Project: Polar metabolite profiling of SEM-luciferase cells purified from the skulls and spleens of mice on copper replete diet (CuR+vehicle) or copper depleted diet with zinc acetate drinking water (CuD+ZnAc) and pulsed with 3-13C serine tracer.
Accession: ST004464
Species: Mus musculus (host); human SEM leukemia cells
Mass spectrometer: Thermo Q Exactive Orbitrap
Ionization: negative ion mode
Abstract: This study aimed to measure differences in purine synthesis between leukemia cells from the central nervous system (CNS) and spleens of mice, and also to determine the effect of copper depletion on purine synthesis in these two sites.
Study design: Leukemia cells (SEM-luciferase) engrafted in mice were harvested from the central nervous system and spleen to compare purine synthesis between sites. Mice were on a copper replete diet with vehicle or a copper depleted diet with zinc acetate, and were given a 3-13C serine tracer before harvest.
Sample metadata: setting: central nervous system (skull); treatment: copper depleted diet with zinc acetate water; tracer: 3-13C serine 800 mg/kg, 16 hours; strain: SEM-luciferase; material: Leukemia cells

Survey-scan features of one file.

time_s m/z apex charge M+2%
368 203.057 1.2e6 - -
368 137.025 1.1e6 - -
368 187.025 1.1e6 - -
368 784.155 1.1e6 1 -
368 249.062 9.0e5 - -
368 503.050 8.2e5 - -
368 557.020 7.7e5 - -
368 335.063 7.6e5 - -
368 137.036 7.0e5 - -
368 187.073 6.7e5 - -
368 447.060 6.2e5 - -
368 192.034 6.2e5 - -
368 74.025 5.7e5 - -
368 256.094 5.6e5 - -
368 201.114 5.5e5 - -
368 237.062 4.7e5 - -
368 389.013 4.6e5 - -
368 292.012 4.2e5 - -
368 389.073 3.3e5 - -
368 384.962 3.3e5 - -
368 425.004 2.8e5 - -
368 155.046 2.8e5 - -
368 405.069 2.7e5 - -
368 317.052 2.1e5 - -
370 241.021 3.2e6 - -
370 127.004 2.5e6 - -
370 150.002 2.3e6 - -
370 167.005 2.0e6 - -
370 197.031 1.5e6 - -
370 189.022 1.5e6 - -
370 593.961 1.2e6 1 -
370 351.960 8.4e5 - -
370 307.970 8.2e5 - -
370 953.333 7.3e5 1 -
370 579.002 6.4e5 - -
370 157.015 5.8e5 - -
370 244.008 5.8e5 - -
370 573.092 5.3e5 - -
370 242.079 4.7e5 - -
370 345.064 4.6e5 - -
370 495.064 4.4e5 - -
370 185.057 4.2e5 - -
370 455.098 4.0e5 - -
370 188.025 4.0e5 - -
370 298.003 3.8e5 - -
370 465.070 3.8e5 - -
370 535.112 3.2e5 - -
370 334.990 3.0e5 - -
370 432.084 3.0e5 - -
371 275.980 2.6e6 - -
371 476.161 2.4e6 2 -
371 159.030 1.9e6 - -
371 151.026 1.3e6 - -
371 196.979 1.0e6 - -
371 231.051 9.2e5 - -
371 345.024 8.2e5 - -
371 391.572 6.5e5 - -
371 123.015 6.3e5 - -
371 233.048 5.3e5 - -
371 155.035 4.0e5 - -
371 373.079 3.9e5 - -
371 161.036 3.7e5 - -
371 91.717 2.7e5 - -
372 115.004 3.3e6 - -
372 265.057 3.0e6 1 -
372 141.020 2.9e6 - -
372 168.078 2.7e6 - -
372 380.987 2.7e6 1 -
372 126.905 2.1e6 - -
372 423.060 1.2e6 - -
372 228.997 1.0e6 - -
372 296.476 9.4e5 - -
372 100.041 6.4e5 - -
372 205.987 6.0e5 - -
372 477.070 5.9e5 - -
372 319.988 5.6e5 - -
372 131.024 5.0e5 - -
372 290.967 4.6e5 - -
372 185.010 4.6e5 - -
372 405.030 4.4e5 - -
372 127.040 4.1e5 - -
372 154.963 4.0e5 - -
372 302.136 3.3e5 - -
372 145.051 2.9e5 - -
373 229.987 3.2e6 - -
373 453.090 2.6e6 - -
373 460.079 2.4e6 - -
373 219.051 2.0e6 - -
373 293.052 1.4e6 - -
373 287.059 1.4e6 - -
373 273.977 1.4e6 2 -
373 278.013 7.7e5 - -
373 397.042 6.8e5 - -
373 433.064 5.2e5 - -
373 407.065 5.1e5 - -
373 277.038 4.6e5 - -
373 207.012 4.2e5 - -
373 245.982 4.2e5 - -
373 241.036 3.9e5 - -
373 435.079 3.9e5 - -
373 227.005 3.5e5 - -
373 393.068 3.1e5 - -
373 173.082 3.0e5 - -
374 277.057 2.8e6 - -
374 153.020 2.4e6 - -
374 260.055 1.6e6 - -
374 183.030 1.2e6 - -
374 164.989 1.2e6 - -
374 149.046 9.9e5 - -
374 303.975 9.5e5 - -
374 457.061 6.9e5 - -
374 193.036 6.5e5 - -
374 253.033 4.8e5 - -
374 343.066 4.5e5 - -
374 242.982 4.1e5 - -
374 181.014 4.1e5 - -
374 193.012 4.0e5 - -
374 125.900 3.9e5 - -
374 108.004 3.7e5 - -
374 495.081 2.9e5 - -
374 422.064 2.5e5 - -
374 185.046 2.3e5 - -
375 113.025 2.2e6 - -
375 469.085 1.6e6 - -
375 218.036 1.2e6 - -
375 545.113 1.1e6 - -
375 458.904 8.9e5 - -
375 487.095 8.5e5 - -
375 125.025 7.2e5 - -
375 225.041 7.2e5 - -
375 464.119 6.9e5 - -
375 327.181 5.5e5 - -
375 128.010 4.6e5 - -
375 213.041 4.2e5 - -
375 226.018 3.9e5 - -
375 140.982 3.9e5 - -
375 493.082 3.6e5 - -
375 392.048 3.6e5 - -
375 156.031 3.5e5 - -
375 246.006 3.3e5 - -
375 119.050 3.1e5 - -
375 195.030 3.1e5 - -
376 169.015 1.8e6 - -
376 123.902 1.1e6 - -
376 297.047 1.1e6 - -
376 475.072 1.0e6 1 -
376 186.087 9.6e5 - -
376 163.040 7.9e5 - -
376 189.091 7.8e5 - -
376 351.980 7.1e5 - -
376 454.093 5.3e5 - -
376 114.936 4.3e5 - -
376 291.975 4.0e5 - -
376 413.072 4.0e5 - -
376 230.990 4.0e5 - -
376 208.062 3.7e5 - -
376 151.994 3.6e5 - -
376 136.994 3.6e5 - -
376 151.981 3.5e5 - -
376 171.988 3.5e5 - -
376 101.061 3.3e5 - -
376 608.975 3.1e5 - -
376 109.030 3.1e5 - -
376 129.092 2.8e5 - -
376 385.053 2.7e5 - -
376 283.044 2.6e5 - -
378 531.117 3.6e6 1 -
378 151.061 3.4e6 - -
378 374.079 1.3e6 - -
378 530.122 8.5e5 - -
378 232.974 8.2e5 - -
378 379.979 6.3e5 - -
378 231.990 6.1e5 - -
378 269.213 5.5e5 - -
378 139.004 5.4e5 - -
378 478.089 3.6e5 - -
379 243.051 3.6e6 1 -
379 201.041 3.5e6 1 -
379 141.020 2.6e6 - -
379 157.124 1.4e6 - -
379 212.076 9.8e5 - -
379 261.050 8.7e5 - -
379 215.020 6.8e5 - -
379 143.035 5.9e5 - -
379 139.990 5.5e5 - -
379 206.991 4.8e5 - -
379 593.119 4.6e5 - -
379 480.090 4.0e5 - -
379 547.112 3.8e5 - -
379 181.064 3.1e5 - -
379 281.028 3.1e5 - -
380 202.049 2.1e6 - -
380 245.044 1.6e6 - -
380 401.058 1.1e6 - -
380 212.024 8.6e5 - -
380 394.939 7.1e5 - -
380 370.060 6.5e5 - -
380 118.999 5.2e5 - -
380 471.100 3.9e5 - -
380 345.084 3.7e5 - -
